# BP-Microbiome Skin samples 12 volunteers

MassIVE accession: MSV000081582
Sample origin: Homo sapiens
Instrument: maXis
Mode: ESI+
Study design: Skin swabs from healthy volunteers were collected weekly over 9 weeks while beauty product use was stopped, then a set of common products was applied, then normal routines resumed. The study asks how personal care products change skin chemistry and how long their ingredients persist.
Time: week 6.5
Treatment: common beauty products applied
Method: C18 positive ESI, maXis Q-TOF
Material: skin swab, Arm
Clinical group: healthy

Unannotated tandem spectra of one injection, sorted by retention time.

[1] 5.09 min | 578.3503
strong (>30%): 562.3272 561.3475 544.3092 543.3085 541.3174 525.4143 525.3031 514.2148 459.2092 454.2428 453.2079 449.3708 446.9425 421.2532 420.7596 415.2268 401.2151 388.2291 387.2398 373.2136 369.2191 355.2215 245.1562 245.1333 243.1217 231.1202 213.0839 191.1548 191.0723 189.1128 175.0983 171.1048 161.0932 143.1019 125.0996 109.0645

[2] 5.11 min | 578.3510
strong (>30%): 576.3279 562.3276 561.3524 558.2978 547.3326 544.3067 543.3267 541.2939 533.2440 501.2869 487.2900 479.2707 438.2017 426.8777 426.2536 416.9674 401.2783 401.2227 385.2264 381.2220 373.2182 370.2325 369.2271 364.2097 337.1980 293.2132 276.1557 245.1373 239.2070 231.1226 193.1221 175.0956 171.1018 165.0864 163.0773 125.0929

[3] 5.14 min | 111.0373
strong (>30%): 99.0121 97.0320 96.0107 89.9390 88.0226 87.0016
medium (5-30%): 97.9744 91.0244

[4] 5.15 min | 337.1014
strong (>30%): 337.1023 335.1899 320.8716 319.3031 305.0958 304.1798 279.1604 279.1239 279.0475 233.0853 221.7689 197.9983 179.1196 135.0788 109.0998 82.9430
medium (5-30%): 298.9360 218.9860 208.0818 189.2357

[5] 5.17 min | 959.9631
strong (>30%): 959.9578 957.9879 957.3333 941.4688 903.5762 892.5135 890.2106 845.5067 829.1412 723.3534 706.0389 693.2928 691.3365 671.2407 655.5016 645.8163 641.3430 517.2849 511.1451 469.1844 448.2127 438.0647 420.2216 391.1606 379.2569 352.2753 325.0121 317.9192 283.0735 263.1482 262.0464 227.1237 203.1079 197.1265 195.1081 169.0849

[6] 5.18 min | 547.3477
strong (>30%): 547.3497 545.3427 530.3472 529.3245 512.3351 491.1466 490.3143 473.2495 467.1198 457.3070 427.2929 417.2155 388.2411 371.2318 359.2834 359.2344 346.8748 337.1070 323.1457 311.2237 287.1889 278.1881 277.2174 275.1625 245.1362 231.1530 227.1332 217.1454 200.1046 199.1300 199.0879 189.1125 151.1141 137.0987 125.0952 113.0595

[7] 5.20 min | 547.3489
strong (>30%): 547.3561 544.1653 527.4848 523.9978 521.2256 515.3331 509.3261 499.2950 487.9398 479.2925 448.7470 431.2632 409.2582 386.7927 374.2636 362.2396 344.2212 341.1667 311.1814 283.7928 269.1542 266.1718 265.1350 264.1228 257.9465 242.1801 234.1304 207.1306 203.1275 190.1199 188.9868 181.0830 127.0737 123.0778 109.9506 107.9710

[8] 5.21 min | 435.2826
strong (>30%): 433.3050 433.2694 433.2388 417.2192 416.1682 411.2957 401.2545 400.2357 399.2412 398.2417 374.2444 373.0301 372.2127 366.2651 362.1790 358.2740 351.1417 328.8759 271.0950 265.1414 255.0556 250.2747 236.2737 217.1423 189.0004 181.0883 163.1078 153.0907 141.0842 125.0329
medium (5-30%): 195.0247

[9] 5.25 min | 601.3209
strong (>30%): 599.3173 583.3035 565.3895 550.6771 525.2910 521.3164 463.1793 447.2659 433.1602 431.2467 409.1657 401.2177 395.2087 392.9316 392.4471 383.2041 365.2348 365.1474 356.1736 352.2788 327.2017 295.2011 272.9212 257.1841 250.1490 246.1344 245.1366 241.1387 227.1295 225.1863 177.1190 173.0786 171.1252 159.0759 151.0804 150.8899

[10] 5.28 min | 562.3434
strong (>30%): 559.3008 556.7535 528.3160 510.0756 465.2308 455.4762 387.3128 385.1991 364.0124 353.1944 352.2862 341.1153 335.1823 303.1576 291.1607 289.1877 259.0268 253.1543 237.1116 232.1361 231.1679 221.0765 219.1741 213.1185 212.1011 207.0992 205.1128 195.1135 193.1663 189.1097 173.0838 163.1052 161.0628 159.1185 146.0479 95.0509

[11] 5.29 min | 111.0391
strong (>30%): 99.5333 98.5114
medium (5-30%): 108.5359 107.5212 100.5092 99.0121 98.8184 97.5066 90.5234 88.0290 81.8153 78.0020
weak (<5%): 109.2617 87.5030

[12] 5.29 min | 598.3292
strong (>30%): 598.3272 410.2216 125.0951
medium (5-30%): 583.3649 567.6749 565.3044 564.4918 561.4212 554.3030 545.3578 493.1661 467.2398 451.1929 439.2344 431.0568 424.2367 415.2279 409.2220 377.1883 371.2277 324.1845 321.1991 312.9549 309.1508 285.1205 275.1029 259.1516 245.1561 234.1395 228.1373 213.0983 211.0891 207.1393 184.0780 149.0567 126.1021

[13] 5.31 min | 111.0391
strong (>30%): 109.0375 100.0336 99.9262 99.0122 96.0089 95.0704 91.0321 87.0036

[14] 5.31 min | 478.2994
strong (>30%): 446.6695 444.2737 443.2698 441.2870 439.8558 424.2740 420.1931 417.2968 415.2607 396.2095 355.9564 347.1822 334.1826 285.1779 283.1371 277.1811 276.1791 273.1688 251.1658 246.1409 245.1359 242.0907 235.2056 228.1225 227.1246 217.1472 209.1154 206.1592 199.1179 191.1741 171.0942 158.9607 151.1123 129.0481 125.0975 121.0463

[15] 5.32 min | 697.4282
strong (>30%): 697.4261 353.1602 155.0896 108.0889
medium (5-30%): 695.4092 680.3414 678.3466 662.4266 644.3926 625.3938 563.2744 550.2531 527.2890 521.3169 510.3141 509.3157 496.8331 495.1375 490.7767 473.2150 464.2928 455.2264 413.2578 401.2628 397.2469 393.2276 363.1902 331.1550 323.9700 323.0725 305.1897 191.1466 143.1104 140.0943 111.1128 95.0839

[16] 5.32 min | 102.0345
strong (>30%): 97.0303 88.0230 84.9612 80.0805 79.0184

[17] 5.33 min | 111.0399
strong (>30%): 100.0316 97.0305 87.0054

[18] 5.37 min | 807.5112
strong (>30%): 393.3089
medium (5-30%): 437.1935 394.3118 336.3109 335.3051 291.2433 290.2421
weak (<5%): 804.4507 763.3610 493.1667 456.2664 430.2653 429.0703 421.2168 396.8113 395.3270 395.2289 394.3718 393.4209 393.3556 392.1917 383.2941 361.6765 361.0832 351.2054 339.7000 337.3080 308.2605 278.8451 268.2673 245.1252 234.1246 219.1392 217.1660 127.0596 126.0521

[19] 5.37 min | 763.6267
strong (>30%): 763.6179 760.4308 743.4578 743.4213 743.3691 737.2787 714.4684 626.4634 622.3354 539.3262 528.2025 506.9786 478.1579 437.1869 425.0648 415.2041 396.6688 396.4669 395.3001 394.3148 393.3080 356.1366 351.1123 335.3000 333.1332 328.3430 311.1643 301.1366 291.2493 271.0855 268.2608 259.1743 251.1344 191.1027 173.0945 126.0487

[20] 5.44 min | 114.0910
strong (>30%): 114.0943 113.9659 113.5545

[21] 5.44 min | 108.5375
strong (>30%): 98.5122 98.4767 97.5144

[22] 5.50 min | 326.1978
strong (>30%): 319.1039 311.8690 311.2199 309.2276 307.2208 293.2097 291.1980 289.1458 287.1684 286.8720 284.0841 282.1441 268.2612 254.2022 212.8284 183.1766 151.0950 147.1165 146.0287 144.0344 135.0001 117.0940 112.0513
medium (5-30%): 310.7116

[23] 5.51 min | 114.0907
strong (>30%): 114.0908

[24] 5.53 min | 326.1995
strong (>30%): 309.2977 307.2000 297.1101 281.9206 280.2508 279.2932 278.2874 277.1411 268.2809 268.2594 267.1393 260.1543 249.1784 240.1735 239.0380 237.1638 232.9062 230.9263 223.1594 217.1834 211.1324 197.1180 125.0951 117.0876 99.0834 95.0858
medium (5-30%): 233.0579 204.0580 125.1530

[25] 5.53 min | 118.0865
strong (>30%): 118.0862
medium (5-30%): 99.9480

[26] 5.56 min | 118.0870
strong (>30%): 118.0864
medium (5-30%): 101.0261

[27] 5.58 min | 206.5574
strong (>30%): 197.2241 197.0087 195.1747 195.0462 194.9193 193.9214 175.0010 160.9956 115.0743 106.0360 105.0346
weak (<5%): 117.9151

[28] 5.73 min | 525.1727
strong (>30%): 525.1741
medium (5-30%): 523.3146 522.2249 513.3272 509.2771 493.3033 491.3845 491.3139 485.1512 477.3798 475.3969 467.2616 466.3252 465.1883 403.8552 377.1036 337.2129 315.1887 307.2002 291.1847 279.2301 273.9700 239.9179 227.1656 226.9649 223.1060 219.0860 181.1205 177.1588 163.0698 150.0681 145.1030 124.0457 123.0801 109.0686 101.0641

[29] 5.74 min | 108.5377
strong (>30%): 105.0150 98.5127 97.5165 86.0070 81.5207

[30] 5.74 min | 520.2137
strong (>30%): 499.3219 486.3166 407.1231 395.4816 347.2895 339.9783 337.1333 184.0717 150.0657 149.0590 139.0421 111.0813
medium (5-30%): 518.3841 498.4871 494.2044 491.0804 469.3394 439.2513 419.9037 362.2020 359.2343 346.2234 344.9336 319.1717 311.1115 294.1195 275.1526 263.2417 246.2250 219.1743 193.0891 171.1331 149.0859 135.1158 133.0693 93.0690

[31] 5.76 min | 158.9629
strong (>30%): 131.9708 123.0998 90.9770
medium (5-30%): 140.9449

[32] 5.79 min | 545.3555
strong (>30%): 510.4844 504.0772 499.3306 493.3163 490.3272 478.8401 442.1557 435.2273 429.3746 429.2535 419.2710 409.7934 402.2108 385.1642 337.0996 333.2200 326.2854 317.1574 315.2097 313.2434 312.2309 302.1963 295.1773 292.2065 281.1601 280.1909 271.1703 245.1405 239.0534 237.1791 233.0700 192.1179 162.0559 143.1079 123.1197 89.0570

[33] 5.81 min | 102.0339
strong (>30%): 100.0335 88.0263 79.0219

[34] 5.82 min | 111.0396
strong (>30%): 108.0165 105.0149 99.0161 96.0088

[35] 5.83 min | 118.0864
strong (>30%): 118.0871
weak (<5%): 115.4179

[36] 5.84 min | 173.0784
strong (>30%): 173.0789 155.1044 130.9656 127.0773

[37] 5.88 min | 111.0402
strong (>30%): 102.0337 100.0276 99.0122 97.0294 87.0073 79.0185
medium (5-30%): 77.9969

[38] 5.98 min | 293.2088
strong (>30%): 293.2131 291.1947 276.2220 275.2166 275.1624 258.2063 257.2089 184.1779 183.1738 165.1274
medium (5-30%): 278.0521 275.1949 247.1116 238.2335 209.0607 201.1802 199.8206 183.2133 179.1435 166.0867 163.0215 157.0515 109.0666 95.0858

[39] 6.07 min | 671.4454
strong (>30%): 671.4489 669.4205 634.2540 619.4669 615.4212 614.0313 610.2097 605.2991 491.2611 470.1882 469.2576 468.3537 466.7074 421.3022 415.2142 397.2389 378.9821 378.2781 363.2166 348.2422 337.1070 315.2699 313.2013 287.0912 247.1961 239.1781 225.1000 175.0825 148.1021
medium (5-30%): 565.8106 560.2822 527.2979 475.3059 441.3244 387.2153 155.1589

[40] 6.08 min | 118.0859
strong (>30%): 118.0860
medium (5-30%): 113.5971
